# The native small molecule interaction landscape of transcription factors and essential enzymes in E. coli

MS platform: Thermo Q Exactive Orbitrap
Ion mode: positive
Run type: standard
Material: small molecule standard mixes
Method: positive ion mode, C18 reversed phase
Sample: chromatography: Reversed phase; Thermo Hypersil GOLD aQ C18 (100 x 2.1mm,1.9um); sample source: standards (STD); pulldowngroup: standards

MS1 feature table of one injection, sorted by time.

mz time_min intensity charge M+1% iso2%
477.194 4.96 6.6e4 - - -
395.089 4.96 6.5e4 - - -
196.754 4.96 6.3e4 - - -
634.504 4.96 6.2e4 - - -
496.340 4.96 6.1e4 - - -
448.305 4.96 5.7e4 - - -
261.221 4.96 4.9e4 - - -
513.233 4.96 3.8e4 - - -
492.368 4.97 2.7e5 1 30 -
301.180 4.97 1.4e5 - - -
734.406 4.97 1.1e5 - - -
490.353 4.97 8.5e4 - - -
494.328 4.97 7.4e4 - - -
237.163 4.97 7.0e4 - - -
341.211 4.97 6.9e4 - - -
276.910 4.97 4.9e4 - - -
367.302 4.97 3.4e4 - - -
206.166 4.99 2.0e5 - - -
191.143 5.00 2.9e5 - - -
327.201 5.00 5.5e4 - - -
519.144 5.02 1.6e5 1 31 -
395.149 5.02 1.3e5 - - -
211.206 5.02 6.7e4 - - -
193.159 5.03 4.2e5 - - -
175.112 5.03 3.6e5 - - -
211.169 5.03 2.8e5 - - -
187.112 5.03 2.7e5 - - -
193.122 5.03 2.4e5 - - -
181.122 5.03 2.3e5 - - -
339.089 5.03 1.9e5 - - -
158.073 5.03 1.8e5 - - -
225.149 5.03 1.8e5 - - -
357.100 5.03 1.7e5 - - -
251.164 5.03 1.3e5 - - -
151.112 5.03 1.3e5 - - -
205.159 5.03 1.3e5 - - -
316.212 5.03 1.2e5 - - -
289.141 5.03 1.2e5 - - -
187.148 5.03 1.0e5 - - -
171.080 5.03 1.0e5 - - -
